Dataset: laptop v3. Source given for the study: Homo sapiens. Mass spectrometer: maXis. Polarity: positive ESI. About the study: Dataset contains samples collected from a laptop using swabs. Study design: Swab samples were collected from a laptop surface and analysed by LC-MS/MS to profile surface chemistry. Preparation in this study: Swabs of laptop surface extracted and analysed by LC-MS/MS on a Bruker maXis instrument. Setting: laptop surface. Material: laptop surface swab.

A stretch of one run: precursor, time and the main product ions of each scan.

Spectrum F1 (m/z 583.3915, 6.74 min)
121.1062: 8.4,
123.1169: 9.0,
131.0895: 9.5,
164.9780: 9.5,
183.0532: 8.9,
210.0860: 8.3,
251.1441: 8.1,
275.1608: 8.6,
333.2279: 11.9,
348.7812: 8.6,
423.7116: 8.1,
476.2390: 8.0,
513.3479: 9.0,
520.3142: 11.1,
525.3602: 8.4,
580.4346: 9.2,
581.3721: 31.1,
583.3914: 100.0

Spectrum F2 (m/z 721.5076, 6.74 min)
171.1031: 0.6,
191.1062: 0.5,
227.1191: 0.5,
363.2215: 0.5,
445.2593: 0.5,
465.3319: 0.8,
719.4468: 0.6,
719.5042: 0.8,
721.5071: 100.0

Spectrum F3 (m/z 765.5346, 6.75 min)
93.0671: 4.1,
125.0944: 3.3,
153.9238: 3.0,
165.1074: 2.6,
173.0614: 2.6,
229.1086: 2.5,
263.1671: 3.0,
313.1957: 2.8,
313.2731: 2.7,
423.2737: 3.0,
510.3112: 3.3,
592.3950: 2.6,
666.3753: 2.7,
746.4993: 3.1,
762.4670: 4.2,
763.4813: 5.3,
763.5198: 6.5,
765.5333: 100.0

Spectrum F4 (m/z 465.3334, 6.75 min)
121.0990: 10.2,
137.0595: 9.8,
149.0972: 9.6,
151.1071: 12.5,
166.1344: 11.0,
174.9894: 11.2,
175.1131: 9.8,
199.1107: 11.2,
205.1179: 9.8,
237.1358: 10.0,
251.2827: 13.5,
254.2101: 11.0,
263.1617: 13.1,
289.1882: 11.9,
387.0473: 10.2,
393.2964: 11.0,
463.3368: 16.2,
465.3345: 100.0

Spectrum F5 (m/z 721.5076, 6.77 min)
107.0831: 2.8,
121.1014: 2.2,
147.1160: 2.0,
158.1017: 2.0,
161.1390: 2.2,
227.1268: 2.5,
267.1189: 2.5,
291.1942: 2.4,
374.1996: 2.2,
395.3070: 2.1,
423.2169: 2.7,
429.2686: 2.2,
519.3790: 2.5,
531.3544: 2.4,
631.3631: 2.1,
717.4932: 2.0,
719.4571: 4.4,
721.5065: 100.0

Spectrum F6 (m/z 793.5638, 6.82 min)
184.0743: 10.8,
269.1239: 9.5,
287.1895: 6.6,
298.1808: 6.7,
365.1323: 7.4,
433.2110: 6.8,
435.3148: 9.3,
457.2596: 6.9,
465.2999: 6.6,
519.2801: 7.8,
601.3214: 7.4,
679.3931: 8.2,
705.4669: 8.2,
730.4229: 6.6,
789.5272: 7.6,
790.5015: 9.5,
791.4985: 11.0,
793.5605: 100.0

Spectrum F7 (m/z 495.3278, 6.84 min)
99.0495: 16.1,
113.0255: 13.2,
129.0753: 12.4,
159.1141: 13.7,
183.0637: 12.6,
199.1076: 12.4,
226.2518: 13.4,
242.0973: 12.4,
267.1082: 12.4,
280.2294: 12.6,
313.2621: 13.2,
405.3036: 13.4,
413.3228: 46.3,
413.3677: 26.3,
414.3219: 16.1,
436.3079: 13.4,
493.3436: 36.3,
495.3316: 100.0

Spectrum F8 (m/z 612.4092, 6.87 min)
107.0377: 5.0,
109.0716: 5.2,
163.1162: 8.0,
177.0843: 7.2,
203.0489: 5.0,
267.2144: 5.4,
275.0742: 6.0,
285.1681: 6.0,
317.1787: 5.1,
321.2458: 6.7,
331.1978: 5.0,
421.3508: 5.7,
427.3254: 5.8,
545.3848: 7.1,
556.4174: 5.3,
609.4096: 9.2,
610.4194: 11.8,
612.4104: 100.0

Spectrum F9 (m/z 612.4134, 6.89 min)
93.0730: 4.8,
203.0487: 11.3,
209.1163: 4.5,
255.1687: 4.5,
267.1544: 6.7,
311.2809: 6.4,
317.1686: 10.6,
319.2303: 6.3,
365.1400: 5.5,
395.2947: 4.8,
425.2892: 4.7,
569.3745: 5.7,
579.4237: 4.8,
592.3663: 5.5,
609.3973: 10.0,
609.9029: 6.1,
610.4028: 6.0,
612.4139: 100.0

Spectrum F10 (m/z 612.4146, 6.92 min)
171.1162: 6.7,
203.0531: 7.7,
293.2197: 6.3,
315.1600: 7.2,
317.1703: 13.0,
335.2162: 7.1,
353.1512: 7.2,
381.4502: 6.6,
397.3176: 8.8,
424.3221: 6.7,
513.3483: 6.7,
543.3154: 7.1,
576.4217: 6.4,
582.3857: 8.8,
609.3658: 15.5,
609.4083: 12.0,
610.4111: 17.2,
612.4135: 100.0

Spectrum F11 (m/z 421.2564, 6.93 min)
107.0468: 28.9,
107.0832: 15.9,
110.0773: 18.3,
112.0240: 14.0,
135.0466: 14.0,
145.0990: 14.3,
153.0531: 100.0,
157.0958: 14.3,
214.1323: 18.6,
227.1282: 15.6,
258.0232: 16.3,
279.0867: 15.9,
296.7413: 19.3,
309.1340: 23.3,
380.2246: 17.9,
395.1571: 17.9,
400.2409: 15.6,
419.1936: 15.6

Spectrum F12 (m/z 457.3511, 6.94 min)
109.0286: 6.8,
110.1044: 6.8,
119.0901: 7.1,
121.1015: 6.4,
159.1186: 6.6,
161.1417: 6.6,
176.1545: 6.8,
187.1476: 7.8,
189.0943: 6.7,
199.1462: 10.6,
204.9676: 6.6,
206.1564: 6.8,
316.2162: 6.6,
316.2657: 6.4,
337.7080: 7.4,
451.1247: 7.0,
454.9636: 7.4,
457.3498: 100.0

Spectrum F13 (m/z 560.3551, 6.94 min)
131.0033: 8.7,
155.1082: 7.6,
161.1190: 7.7,
191.1849: 7.6,
225.0728: 7.3,
261.1450: 38.5,
313.2647: 9.6,
403.2762: 7.2,
415.1160: 7.2,
417.2335: 7.8,
419.2628: 8.1,
491.3306: 7.3,
543.3710: 7.7,
557.3688: 9.2,
557.3860: 9.1,
558.3665: 10.7,
558.4114: 8.5,
560.3567: 100.0

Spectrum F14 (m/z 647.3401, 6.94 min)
98.9569: 11.8,
135.1135: 12.7,
137.0994: 12.4,
147.9392: 11.2,
155.0661: 11.8,
229.1995: 11.8,
235.1594: 12.0,
265.1053: 14.3,
321.1646: 11.6,
335.1931: 12.4,
351.1740: 17.3,
527.3926: 19.8,
528.3923: 19.6,
543.3719: 15.0,
612.4161: 16.2,
645.3994: 31.0,
645.4427: 12.0,
647.3378: 100.0

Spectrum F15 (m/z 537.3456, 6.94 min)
67.9001: 21.5,
145.1064: 21.0,
147.1252: 19.7,
209.0416: 20.2,
223.1290: 19.7,
225.0773: 37.3,
235.1254: 22.3,
265.1111: 21.5,
281.0901: 23.6,
308.1844: 19.7,
348.6892: 20.2,
379.2636: 19.7,
411.1429: 20.6,
493.3456: 46.8,
498.4041: 23.6,
519.7940: 21.5,
535.3716: 42.5,
537.3393: 100.0

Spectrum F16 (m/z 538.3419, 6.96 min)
109.0718: 6.7,
143.0771: 6.1,
186.1308: 5.8,
235.1313: 8.9,
245.1336: 10.1,
310.1982: 6.2,
325.2036: 6.8,
471.7504: 6.0,
477.3493: 7.4,
494.3440: 7.7,
495.2994: 7.2,
499.3348: 6.9,
503.8373: 5.9,
535.3485: 7.2,
535.3929: 10.2,
536.3373: 8.9,
536.3730: 19.1,
538.3413: 100.0

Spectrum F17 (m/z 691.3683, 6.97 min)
171.0611: 5.7,
189.2008: 5.9,
233.0811: 5.3,
267.1514: 5.4,
295.1846: 6.0,
309.1239: 5.5,
336.1820: 6.0,
351.1812: 6.5,
367.2745: 7.8,
393.2302: 7.3,
437.2528: 8.6,
496.3089: 6.1,
571.4232: 9.9,
572.4197: 7.8,
688.4482: 6.8,
688.4595: 5.2,
689.4467: 11.1,
691.3674: 100.0

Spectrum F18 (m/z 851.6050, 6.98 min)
177.0895: 3.7,
283.0120: 3.1,
293.1898: 4.8,
353.2468: 4.9,
438.3211: 3.3,
485.3165: 3.4,
508.2916: 3.4,
537.3367: 3.6,
577.3265: 3.4,
578.3370: 3.8,
591.3981: 4.1,
677.4714: 3.1,
691.4514: 3.8,
733.4682: 3.2,
831.5261: 3.1,
848.5480: 4.5,
849.5688: 4.7,
851.6044: 100.0

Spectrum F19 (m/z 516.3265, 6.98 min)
145.1009: 5.9,
161.1412: 5.4,
163.0679: 5.7,
163.1142: 7.7,
191.0923: 7.0,
192.1860: 5.6,
203.7758: 6.3,
217.0836: 6.5,
233.1109: 9.6,
321.3205: 5.6,
360.2676: 6.0,
389.2685: 8.8,
448.0539: 6.4,
513.3192: 7.4,
513.3549: 6.0,
514.3858: 5.6,
514.6731: 7.4,
516.3276: 100.0

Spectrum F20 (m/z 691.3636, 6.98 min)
133.1023: 9.7,
161.1361: 9.9,
225.1050: 10.2,
285.1142: 12.5,
287.2200: 10.2,
317.1664: 12.5,
318.1701: 13.1,
376.2826: 9.9,
417.2159: 15.9,
435.3329: 12.9,
437.2185: 12.5,
467.2167: 10.8,
572.4202: 12.0,
630.4036: 12.4,
676.4534: 9.9,
688.4539: 13.8,
689.4544: 36.2,
691.3653: 100.0

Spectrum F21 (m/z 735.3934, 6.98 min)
95.0865: 16.4,
107.0940: 15.8,
108.0873: 10.0,
142.9442: 9.8,
145.0985: 9.8,
177.1744: 9.5,
189.0582: 9.5,
291.1222: 10.6,
365.2024: 15.6,
409.2890: 11.0,
419.2372: 12.8,
493.3553: 10.3,
615.4330: 13.8,
615.4728: 15.9,
721.4400: 10.6,
732.4751: 26.4,
733.4773: 39.0,
735.3918: 100.0

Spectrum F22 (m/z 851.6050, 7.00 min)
218.1277: 2.7,
223.1273: 2.4,
233.1138: 2.2,
289.1980: 2.3,
361.1889: 2.2,
422.2266: 2.4,
422.2552: 2.3,
467.2206: 2.3,
511.2993: 2.4,
515.3225: 2.3,
577.3471: 3.1,
763.4744: 2.9,
795.4675: 2.2,
847.5406: 2.6,
848.4519: 2.4,
849.5052: 4.3,
849.5497: 10.7,
851.6076: 100.0

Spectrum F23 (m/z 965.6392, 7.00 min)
143.1148: 5.7,
147.0765: 5.6,
213.1433: 6.5,
308.1902: 6.2,
317.1811: 8.7,
392.8151: 7.2,
393.2251: 9.3,
423.3183: 8.9,
449.2877: 5.8,
469.3507: 6.5,
683.3690: 7.7,
701.4531: 5.7,
961.7419: 5.8,
962.6425: 6.3,
963.6182: 9.4,
963.6729: 7.6,
963.7370: 6.2,
965.6389: 100.0

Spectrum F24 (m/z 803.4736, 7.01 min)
109.0673: 17.7,
184.0690: 23.3,
184.9763: 16.6,
347.1820: 22.7,
385.1836: 26.9,
435.2371: 18.3,
498.3186: 19.7,
505.3073: 18.6,
505.3679: 20.8,
547.2363: 26.9,
605.3922: 24.1,
641.4134: 17.5,
649.4579: 17.7,
659.3664: 30.2,
799.5209: 29.4,
800.4813: 21.9,
801.5248: 29.6,
803.4762: 100.0

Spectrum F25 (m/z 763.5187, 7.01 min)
149.0948: 11.9,
167.1148: 10.2,
184.0649: 11.3,
207.1047: 10.6,
211.0928: 10.6,
235.1383: 9.9,
256.8640: 10.1,
359.2113: 10.7,
365.1340: 14.8,
365.2439: 10.2,
433.2273: 14.7,
437.2099: 9.9,
463.3431: 9.9,
507.3263: 10.6,
759.4980: 11.8,
760.4911: 17.7,
761.4951: 35.2,
763.5204: 100.0

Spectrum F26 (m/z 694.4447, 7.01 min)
82.0766: 22.4,
135.0784: 18.1,
151.1020: 18.8,
165.0927: 22.7,
177.0867: 18.1,
203.1573: 18.1,
203.1786: 27.3,
223.1668: 18.4,
245.1453: 23.4,
263.1582: 22.4,
367.2847: 18.4,
423.3019: 18.4,
691.3752: 23.4,
691.4640: 84.2,
692.3734: 26.6,
692.4366: 47.0,
692.4736: 62.5,
694.4474: 100.0

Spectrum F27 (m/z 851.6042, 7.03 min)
189.0880: 4.3,
239.0901: 4.3,
283.0199: 7.3,
337.1478: 5.4,
353.1819: 7.7,
445.2839: 5.6,
451.2259: 4.9,
493.2509: 4.3,
505.3305: 4.5,
525.3376: 4.7,
554.4249: 4.6,
563.3786: 5.6,
565.3644: 4.9,
587.3376: 5.4,
798.3132: 4.5,
807.9977: 5.0,
849.5601: 11.6,
851.6038: 100.0

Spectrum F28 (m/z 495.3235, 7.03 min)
101.0585: 45.2,
152.9875: 42.6,
153.0269: 51.3,
175.1418: 53.9,
181.0835: 53.1,
181.1183: 37.4,
183.0606: 45.2,
193.9949: 53.9,
201.1612: 54.8,
212.1718: 40.0,
219.2186: 38.3,
267.1603: 47.0,
281.1756: 38.3,
283.1966: 41.8,
313.2762: 39.1,
336.2502: 46.1,
358.7591: 45.2,
493.3433: 100.0

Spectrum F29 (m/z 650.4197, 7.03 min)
150.1356: 11.0,
155.1423: 12.8,
229.1692: 16.4,
249.1424: 12.4,
255.0411: 11.0,
281.1310: 11.4,
318.1556: 10.7,
328.2581: 12.0,
337.1035: 50.3,
347.1485: 15.8,
349.1738: 10.7,
369.1457: 11.2,
405.2716: 13.8,
423.3058: 12.4,
467.3322: 16.0,
647.4308: 29.0,
648.4301: 28.4,
650.4233: 100.0

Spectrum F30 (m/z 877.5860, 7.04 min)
173.1349: 3.1,
184.0715: 4.0,
193.1208: 2.5,
239.2379: 2.6,
243.1228: 3.3,
291.2069: 2.8,
306.2177: 2.5,
309.0253: 2.7,
421.2223: 2.8,
422.2268: 2.8,
510.2660: 2.5,
591.3739: 3.8,
595.3337: 6.9,
687.4570: 2.9,
717.4248: 2.5,
873.5624: 2.9,
875.5584: 4.3,
877.5850: 100.0

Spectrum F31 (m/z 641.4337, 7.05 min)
125.0988: 5.7,
213.1054: 7.8,
265.1006: 5.7,
289.1596: 6.8,
313.2744: 6.8,
345.2043: 7.2,
362.1496: 8.7,
383.2188: 7.0,
401.2468: 6.8,
435.3286: 6.2,
437.3344: 9.4,
468.3176: 5.7,
625.4128: 6.8,
638.3885: 8.8,
638.4349: 7.6,
639.4142: 19.0,
639.4933: 8.4,
641.4321: 100.0

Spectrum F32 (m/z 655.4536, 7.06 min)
61.0849: 8.3,
133.1006: 8.6,
145.1057: 8.7,
159.0052: 8.4,
159.1206: 8.1,
211.0935: 9.0,
231.0963: 12.2,
327.2324: 8.3,
331.0564: 8.4,
361.2391: 8.7,
385.2392: 10.4,
428.3740: 8.3,
454.2499: 8.9,
517.3120: 9.8,
578.2078: 8.4,
638.4565: 9.3,
653.4309: 15.3,
655.4509: 100.0

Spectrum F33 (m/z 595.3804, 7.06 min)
89.8910: 16.6,
151.0386: 17.6,
209.1675: 18.9,
215.1396: 16.3,
239.2441: 17.6,
243.1414: 17.6,
255.0889: 18.9,
263.1680: 22.3,
301.1377: 20.9,
308.2428: 16.9,
326.1864: 15.9,
349.1227: 17.6,
432.9628: 15.9,
521.3698: 18.3,
577.3522: 20.9,
592.4345: 20.6,
593.3849: 39.2,
595.3837: 100.0

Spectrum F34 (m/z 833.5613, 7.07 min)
93.0680: 2.8,
184.0736: 4.5,
203.0983: 2.6,
209.2656: 2.6,
226.9469: 2.7,
228.1377: 3.0,
333.2132: 3.4,
359.1857: 3.4,
529.4031: 2.6,
533.3423: 2.7,
533.3958: 3.1,
547.3368: 3.5,
551.3051: 4.7,
830.5626: 4.7,
831.4688: 3.1,
831.5143: 5.4,
831.5766: 5.4,
833.5604: 100.0

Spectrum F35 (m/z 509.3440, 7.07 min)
91.0563: 14.9,
105.0780: 13.1,
109.1050: 13.9,
121.1039: 14.1,
149.0901: 13.9,
155.1005: 14.9,
157.0781: 12.8,
163.1091: 14.7,
189.1268: 13.1,
193.1294: 13.9,
197.0737: 15.7,
253.1905: 12.8,
253.9948: 14.1,
313.2687: 14.1,
347.4200: 14.9,
492.3221: 17.6,
507.3294: 18.1,
509.3440: 100.0

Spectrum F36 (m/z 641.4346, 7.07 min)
173.1336: 5.3,
243.1805: 5.7,
261.1486: 5.2,
345.2050: 5.3,
346.2045: 5.3,
407.3690: 4.4,
409.3372: 5.1,
437.3407: 5.2,
443.2146: 4.5,
453.3217: 4.8,
455.3549: 6.3,
565.9240: 4.6,
606.3887: 8.2,
606.8937: 8.3,
607.4104: 5.3,
638.4321: 5.3,
639.4421: 17.6,
641.4330: 100.0

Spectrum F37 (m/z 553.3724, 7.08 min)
113.0934: 14.8,
115.0665: 15.4,
145.0988: 22.8,
163.1142: 15.7,
175.0317: 14.2,
189.1213: 14.8,
202.0935: 16.0,
211.0977: 18.5,
232.0983: 15.1,
313.2770: 17.1,
345.2144: 14.2,
405.3006: 14.8,
488.3490: 14.5,
507.3681: 17.7,
550.3151: 14.5,
550.6589: 19.4,
551.3723: 19.1,
553.3710: 100.0

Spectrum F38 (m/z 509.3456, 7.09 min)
99.0420: 8.4,
112.8928: 8.2,
116.0585: 8.1,
145.1061: 8.1,
149.0975: 9.9,
149.1315: 8.6,
167.1231: 8.9,
197.0845: 30.9,
231.1181: 7.9,
239.2367: 7.9,
244.2130: 9.2,
253.0959: 13.2,
313.2746: 23.1,
314.2669: 9.7,
467.3592: 16.3,
507.3234: 9.4,
507.3725: 12.4,
509.3455: 100.0

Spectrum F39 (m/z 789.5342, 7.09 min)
107.0858: 3.3,
133.1170: 3.3,
184.0664: 3.7,
227.1192: 4.7,
263.1978: 3.3,
459.2937: 4.3,
475.2425: 3.2,
491.4084: 3.3,
507.2702: 4.0,
515.3784: 3.5,
673.4330: 3.2,
785.5446: 4.6,
785.8897: 3.2,
786.0501: 13.2,
786.5590: 7.2,
787.0687: 10.3,
787.5161: 5.5,
789.5366: 100.0

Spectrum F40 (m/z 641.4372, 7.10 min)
121.0993: 6.0,
147.1276: 4.0,
149.0562: 6.3,
159.1135: 5.3,
174.1360: 4.0,
345.2059: 10.2,
345.2444: 4.6,
354.1763: 4.1,
385.2656: 6.8,
390.2745: 4.2,
429.3511: 4.2,
455.3511: 5.7,
585.3704: 4.2,
606.3922: 5.6,
607.3822: 6.7,
638.4449: 8.7,
639.4561: 22.4,
641.4363: 100.0

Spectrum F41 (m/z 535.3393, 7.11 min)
123.0879: 9.9,
128.0658: 9.0,
143.9921: 9.0,
149.1262: 9.5,
173.1378: 15.0,
207.2057: 9.5,
211.0995: 12.3,
215.1514: 13.3,
231.1485: 9.5,
323.7071: 10.0,
327.2551: 13.2,
375.2740: 10.7,
450.4790: 10.5,
474.2074: 11.5,
475.3224: 30.1,
476.3194: 23.5,
533.3802: 9.2,
535.3404: 100.0

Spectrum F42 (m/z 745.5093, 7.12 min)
173.1535: 4.2,
174.1308: 3.8,
184.0938: 4.3,
185.1637: 4.4,
249.1540: 4.0,
307.1888: 5.1,
359.2204: 4.1,
373.1642: 4.4,
401.2318: 5.0,
463.2517: 4.8,
503.3336: 4.5,
533.4152: 4.0,
557.3294: 4.5,
731.5547: 3.8,
741.4753: 6.6,
743.4621: 7.0,
743.5295: 3.8,
745.5081: 100.0

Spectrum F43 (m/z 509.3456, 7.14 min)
95.0828: 6.7,
123.1164: 9.9,
131.0904: 7.7,
152.1113: 6.9,
154.0969: 6.7,
157.0975: 7.0,
163.1099: 7.2,
165.0517: 7.2,
185.1327: 12.7,
189.1618: 7.9,
191.1855: 9.6,
197.0779: 15.0,
201.1593: 9.5,
313.2730: 11.2,
340.1057: 7.1,
393.3148: 7.7,
507.3422: 10.8,
509.3452: 100.0

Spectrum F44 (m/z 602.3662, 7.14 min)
173.1314: 23.1,
201.1260: 23.7,
201.1509: 29.8,
228.1379: 79.6,
229.1452: 21.7,
246.1432: 26.4,
247.1320: 33.1,
261.1062: 26.8,
274.1415: 39.1,
277.1398: 32.1,
292.1573: 73.9,
317.1728: 25.1,
370.1983: 24.4,
482.3163: 22.7,
542.3574: 45.5,
543.3391: 37.8,
599.4229: 23.1,
602.3636: 100.0

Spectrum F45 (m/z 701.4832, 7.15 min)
131.0829: 5.5,
161.1001: 5.5,
173.1167: 7.1,
233.1115: 6.1,
335.1657: 5.2,
387.2292: 5.3,
401.2308: 20.4,
403.2407: 7.5,
405.2254: 7.7,
429.2814: 5.2,
431.2423: 6.9,
459.3128: 6.4,
532.3543: 6.3,
545.3759: 6.1,
643.4200: 7.6,
698.4617: 13.4,
699.4600: 11.6,
701.4802: 100.0

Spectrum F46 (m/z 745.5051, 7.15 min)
95.0848: 11.6,
123.0669: 11.6,
203.1032: 12.2,
227.1432: 14.0,
279.1796: 11.6,
387.2086: 15.4,
401.2302: 11.8,
417.2272: 14.6,
419.2373: 18.8,
446.2427: 11.8,
473.2894: 14.2,
603.3800: 14.4,
633.3961: 12.6,
683.4540: 12.8,
720.4205: 13.0,
742.4344: 12.4,
743.4761: 24.5,
745.4973: 100.0

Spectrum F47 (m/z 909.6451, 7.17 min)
145.1034: 2.0,
222.1582: 2.1,
274.0956: 2.0,
464.2815: 2.0,
506.3450: 2.0,
509.3490: 3.2,
511.3584: 2.2,
559.3011: 2.0,
565.3842: 2.3,
705.5076: 2.4,
755.1083: 2.1,
763.4664: 2.1,
842.5378: 2.1,
905.5526: 3.3,
906.5533: 1.9,
906.6299: 3.1,
907.5740: 3.4,
909.6474: 100.0

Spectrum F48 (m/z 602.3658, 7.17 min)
106.0852: 36.7,
109.1007: 44.4,
130.0715: 48.5,
132.0771: 43.8,
147.0163: 36.7,
148.8739: 47.3,
159.0818: 53.3,
205.1304: 36.7,
225.1737: 52.7,
228.1417: 77.5,
274.1469: 66.8,
292.1637: 46.8,
305.1756: 66.8,
317.1846: 41.4,
349.1625: 45.6,
542.3472: 70.4,
599.4110: 52.7,
602.3694: 100.0

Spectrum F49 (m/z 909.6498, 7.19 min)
109.0638: 2.4,
133.1007: 2.3,
171.0686: 1.9,
171.1016: 2.9,
201.0600: 1.8,
235.1619: 1.8,
277.1526: 1.8,
292.1547: 1.8,
347.1862: 1.8,
369.2609: 2.2,
561.3630: 2.1,
709.4491: 2.0,
905.5703: 1.9,
906.5587: 1.9,
906.5808: 2.3,
906.6028: 2.2,
907.5733: 4.5,
909.6485: 100.0

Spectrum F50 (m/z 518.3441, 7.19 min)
97.1021: 17.9,
176.0723: 18.6,
205.1921: 28.1,
207.0701: 17.6,
209.0802: 75.3,
219.0953: 20.9,
249.1659: 21.3,
263.1714: 20.3,
267.2680: 17.9,
313.2661: 16.9,
490.3676: 20.3,
503.3278: 22.0,
506.8448: 17.9,
515.3879: 92.6,
515.8380: 16.9,
516.3292: 48.0,
516.3875: 82.8,
518.3425: 100.0

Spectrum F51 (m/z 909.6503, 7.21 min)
191.1771: 3.5,
285.1320: 3.4,
294.1712: 2.8,
301.2064: 3.1,
347.2690: 2.8,
349.3693: 3.8,
389.2458: 3.8,
403.2319: 3.6,
435.2379: 3.4,
507.3604: 3.2,
521.3453: 3.7,
573.3716: 3.0,
649.4247: 3.0,
677.4803: 2.9,
905.6089: 2.9,
907.5508: 3.8,
907.6280: 2.9,
909.6517: 100.0

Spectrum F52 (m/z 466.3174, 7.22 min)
95.0868: 8.8,
109.0990: 8.8,
121.1016: 8.8,
129.0624: 11.8,
147.1302: 11.4,
153.0522: 10.7,
157.0969: 10.3,
174.8743: 9.6,
199.1502: 10.3,
217.1928: 9.8,
223.1499: 9.8,
239.1958: 10.1,
243.1888: 9.6,
377.2335: 9.2,
407.3272: 17.9,
414.3630: 10.7,
463.3647: 9.4,
466.3202: 100.0

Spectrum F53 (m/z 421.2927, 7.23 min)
97.0650: 8.9,
107.0872: 10.7,
109.1030: 8.7,
124.1135: 10.1,
151.0072: 8.7,
161.1319: 9.9,
177.0555: 9.9,
189.1762: 10.7,
197.1407: 10.3,
203.0503: 12.2,
219.2017: 9.1,
272.1605: 9.1,
309.1379: 9.1,
314.3376: 9.1,
321.1428: 9.7,
375.1734: 10.3,
405.3137: 9.1,
421.2906: 100.0

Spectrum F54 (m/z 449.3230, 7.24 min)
105.0944: 9.9,
141.0578: 9.2,
162.9946: 9.4,
173.0015: 10.8,
173.1245: 10.8,
183.0078: 10.8,
187.1473: 16.7,
200.1957: 9.6,
201.0914: 10.4,
381.1478: 12.7,
383.3120: 9.6,
431.2939: 9.9,
432.3104: 9.4,
446.1796: 12.7,
447.2627: 12.5,
447.3210: 11.8,
447.3476: 9.4,
449.3249: 100.0

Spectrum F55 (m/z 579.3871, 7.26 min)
121.0967: 6.2,
125.0609: 7.7,
136.0904: 6.6,
171.1127: 6.8,
184.8844: 6.2,
206.0673: 6.8,
233.0768: 7.2,
233.1929: 6.2,
265.1621: 7.5,
267.1221: 13.2,
291.0067: 6.6,
323.1580: 9.4,
349.2713: 6.6,
418.3377: 6.2,
515.3815: 6.5,
539.3541: 6.5,
577.3851: 24.3,
579.3865: 100.0

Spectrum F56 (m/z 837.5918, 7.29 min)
132.9883: 5.9,
157.1054: 5.9,
165.1007: 6.0,
253.2252: 6.2,
283.1503: 6.2,
335.1843: 6.6,
337.1109: 8.9,
417.2330: 7.0,
523.3604: 8.7,
524.3714: 8.6,
579.4188: 8.7,
698.4240: 6.1,
739.4565: 5.9,
834.5374: 9.6,
835.5121: 12.5,
835.5674: 12.2,
835.7123: 7.1,
837.5880: 100.0

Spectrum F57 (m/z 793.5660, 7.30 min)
112.0848: 2.7,
145.1035: 2.7,
147.1105: 2.5,
174.0963: 2.5,
184.0740: 2.9,
274.2143: 2.8,
277.0965: 2.7,
311.1522: 2.6,
351.2144: 2.8,
485.2711: 3.5,
509.3372: 2.8,
523.3564: 3.7,
577.4080: 2.7,
613.4685: 3.4,
652.6581: 2.5,
790.5121: 3.1,
791.5247: 7.3,
793.5652: 100.0

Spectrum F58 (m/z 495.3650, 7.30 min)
62.9059: 15.3,
105.0657: 17.1,
109.0613: 17.8,
121.1056: 20.7,
147.1201: 21.5,
151.9566: 18.2,
217.1249: 15.6,
221.1133: 15.6,
305.2063: 21.5,
313.3051: 15.6,
339.1451: 15.3,
365.2180: 15.3,
373.2996: 15.3,
375.3309: 16.7,
492.3456: 21.1,
493.3423: 14.9,
493.3615: 21.5,
495.3671: 100.0

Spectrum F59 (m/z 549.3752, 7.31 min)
95.0517: 13.6,
99.0834: 11.4,
103.0373: 11.9,
133.1030: 12.4,
147.1127: 11.7,
191.1145: 15.8,
193.0824: 12.2,
211.0902: 17.0,
233.0748: 15.1,
234.1217: 12.4,
237.1697: 11.9,
262.1693: 12.4,
267.1162: 26.3,
275.0975: 11.2,
495.3431: 13.6,
512.2900: 15.3,
547.3542: 32.8,
549.3709: 100.0

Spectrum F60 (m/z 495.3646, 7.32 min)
107.0501: 10.0,
113.0638: 8.0,
121.1144: 7.7,
127.0369: 7.7,
155.9958: 7.7,
170.9777: 8.7,
183.0991: 18.1,
184.0717: 11.1,
195.0992: 9.3,
240.1266: 8.0,
325.2036: 9.0,
335.2365: 8.7,
354.2881: 9.1,
423.2822: 8.0,
492.3233: 11.8,
493.3483: 10.9,
493.4065: 13.4,
495.3637: 100.0

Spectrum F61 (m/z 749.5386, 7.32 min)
93.0691: 2.5,
118.0959: 2.0,
121.0991: 2.0,
145.1035: 2.4,
161.1010: 2.1,
167.1460: 1.9,
183.0964: 3.4,
276.2314: 3.8,
313.1291: 2.0,
313.2663: 1.9,
350.2238: 2.2,
435.1881: 1.9,
437.2689: 3.2,
447.2622: 3.5,
493.3315: 2.1,
746.5216: 3.9,
747.4996: 4.6,
749.5378: 100.0

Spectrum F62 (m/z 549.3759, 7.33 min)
84.0722: 11.6,
123.1140: 10.5,
166.8453: 14.7,
175.1079: 10.5,
189.9343: 10.9,
193.1017: 10.0,
211.0903: 15.2,
233.1112: 12.7,
251.1222: 16.3,
265.1010: 17.0,
285.2321: 12.1,
309.1970: 11.8,
411.3518: 10.3,
423.2700: 15.0,
481.2472: 13.4,
532.3123: 11.2,
547.3552: 21.0,
549.3714: 100.0

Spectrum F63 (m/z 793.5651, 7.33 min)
122.0375: 11.2,
137.0619: 12.0,
146.9899: 10.6,
157.0880: 11.4,
163.1145: 10.6,
184.0723: 10.6,
223.1494: 10.8,
445.2387: 10.8,
449.3242: 15.0,
450.3236: 13.2,
465.2078: 14.6,
582.3952: 10.8,
733.4878: 11.4,
789.4322: 12.6,
790.5278: 18.2,
791.4681: 15.2,
791.5347: 30.5,
793.5681: 100.0

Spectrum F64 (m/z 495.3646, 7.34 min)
111.0767: 4.4,
123.0413: 4.6,
143.0794: 5.3,
156.0878: 4.9,
183.1036: 8.5,
217.1396: 4.8,
249.1567: 5.1,
251.1790: 4.8,
259.1740: 4.6,
335.0125: 4.6,
362.2298: 4.7,
424.2772: 6.0,
427.3054: 4.7,
475.3287: 4.9,
493.2390: 4.8,
493.3422: 5.8,
493.4172: 4.6,
495.3609: 100.0

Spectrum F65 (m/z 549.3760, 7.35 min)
52.0741: 6.2,
111.1144: 6.4,
143.0818: 6.4,
173.1035: 6.1,
207.1052: 6.1,
211.1454: 7.2,
217.0869: 10.0,
219.0190: 6.0,
233.0779: 6.5,
239.2507: 5.9,
261.1498: 5.4,
297.1761: 7.1,
309.1517: 6.3,
324.1861: 5.5,
445.2809: 5.4,
501.1803: 6.0,
547.3617: 12.1,
549.3744: 100.0

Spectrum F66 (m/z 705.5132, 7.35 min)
107.0831: 1.4,
179.1492: 1.4,
215.0204: 1.6,
225.1591: 1.4,
365.1764: 1.5,
393.2418: 1.6,
403.2725: 1.4,
437.2707: 1.6,
487.3653: 1.4,
627.1229: 1.4,
639.4881: 1.4,
645.4154: 1.6,
689.4655: 1.8,
691.4369: 1.4,
701.5917: 1.8,
702.4961: 1.8,
703.4538: 3.3,
705.5125: 100.0

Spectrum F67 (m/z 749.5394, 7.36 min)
56.9397: 9.3,
123.0854: 9.6,
125.0990: 8.6,
137.1295: 8.9,
172.1185: 9.6,
193.1184: 12.4,
203.1465: 8.6,
209.1362: 11.1,
215.1488: 8.9,
279.1178: 11.6,
411.2271: 13.9,
450.3289: 8.9,
490.2097: 9.3,
745.4481: 13.7,
746.4883: 11.9,
746.5417: 13.5,
747.5085: 24.6,
749.5355: 100.0

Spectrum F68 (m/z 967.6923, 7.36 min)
139.1113: 2.5,
257.1869: 2.2,
335.1545: 1.9,
384.2011: 1.8,
389.2339: 1.9,
449.3191: 2.3,
450.3250: 2.1,
467.3535: 1.8,
491.3356: 1.8,
496.3479: 3.0,
518.3436: 2.0,
577.4871: 1.9,
716.5342: 1.9,
851.5536: 2.0,
964.6129: 2.2,
964.6942: 2.5,
965.6362: 3.9,
967.6911: 100.0

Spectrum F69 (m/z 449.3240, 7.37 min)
71.0925: 4.3,
91.0542: 4.7,
119.0864: 4.9,
136.1251: 4.2,
155.1077: 4.4,
158.1113: 5.1,
160.1305: 4.6,
164.1157: 4.6,
173.1345: 4.2,
183.1688: 4.4,
191.1803: 5.8,
287.0379: 4.9,
331.1685: 4.7,
385.2300: 5.7,
427.2798: 5.1,
445.3597: 4.2,
447.3595: 5.4,
449.3215: 100.0

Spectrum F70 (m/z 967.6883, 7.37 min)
191.1353: 2.1,
195.1850: 2.2,
227.1272: 2.1,
301.1677: 2.1,
395.3325: 2.7,
449.3252: 6.0,
450.3277: 5.2,
455.3546: 7.5,
505.3300: 2.8,
545.3372: 2.0,
857.5296: 2.1,
963.6021: 2.6,
963.6613: 4.0,
964.5742: 2.6,
965.5645: 2.9,
965.6284: 3.4,
965.6988: 2.1,
967.6901: 100.0

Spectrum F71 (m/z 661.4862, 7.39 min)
109.1057: 1.6,
137.1304: 1.5,
159.1132: 1.7,
209.0820: 2.0,
233.0929: 1.5,
295.2046: 1.9,
313.2668: 1.4,
333.1641: 2.3,
335.1857: 2.0,
367.6616: 1.4,
399.2580: 1.4,
403.1814: 1.6,
544.3259: 1.7,
582.2846: 1.8,
591.3937: 1.6,
608.3568: 1.5,
659.4470: 4.2,
661.4862: 100.0

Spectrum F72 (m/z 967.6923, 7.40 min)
124.9988: 2.4,
157.1104: 2.2,
217.1453: 3.7,
247.1675: 2.5,
337.1046: 2.6,
357.1307: 2.1,
370.1862: 2.1,
395.3321: 2.8,
449.3222: 6.2,
450.3282: 2.7,
451.3127: 3.4,
455.3506: 2.9,
595.3657: 2.5,
623.4228: 2.4,
963.6649: 2.5,
964.6287: 2.5,
965.6550: 3.1,
967.6910: 100.0

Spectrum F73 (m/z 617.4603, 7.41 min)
121.1034: 1.5,
135.1148: 1.2,
175.1210: 1.2,
203.1917: 1.1,
251.1189: 1.2,
317.1733: 3.6,
318.1766: 1.1,
319.1217: 1.0,
319.1976: 1.0,
332.2699: 1.0,
341.3090: 1.0,
344.6824: 0.9,
427.3502: 1.7,
515.6258: 1.0,
546.0950: 1.0,
609.4068: 1.1,
615.4262: 2.9,
617.4601: 100.0

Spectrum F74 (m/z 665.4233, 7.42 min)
125.0611: 9.4,
167.0996: 13.5,
211.0962: 14.3,
353.1959: 10.3,
409.1818: 11.4,
410.1993: 9.8,
420.3171: 10.6,
477.3107: 25.5,
478.3417: 9.5,
480.3167: 9.2,
505.3494: 9.2,
549.3853: 9.8,
598.4092: 9.2,
661.4937: 15.1,
662.4872: 39.7,
663.3951: 15.1,
663.4706: 21.9,
665.4265: 100.0
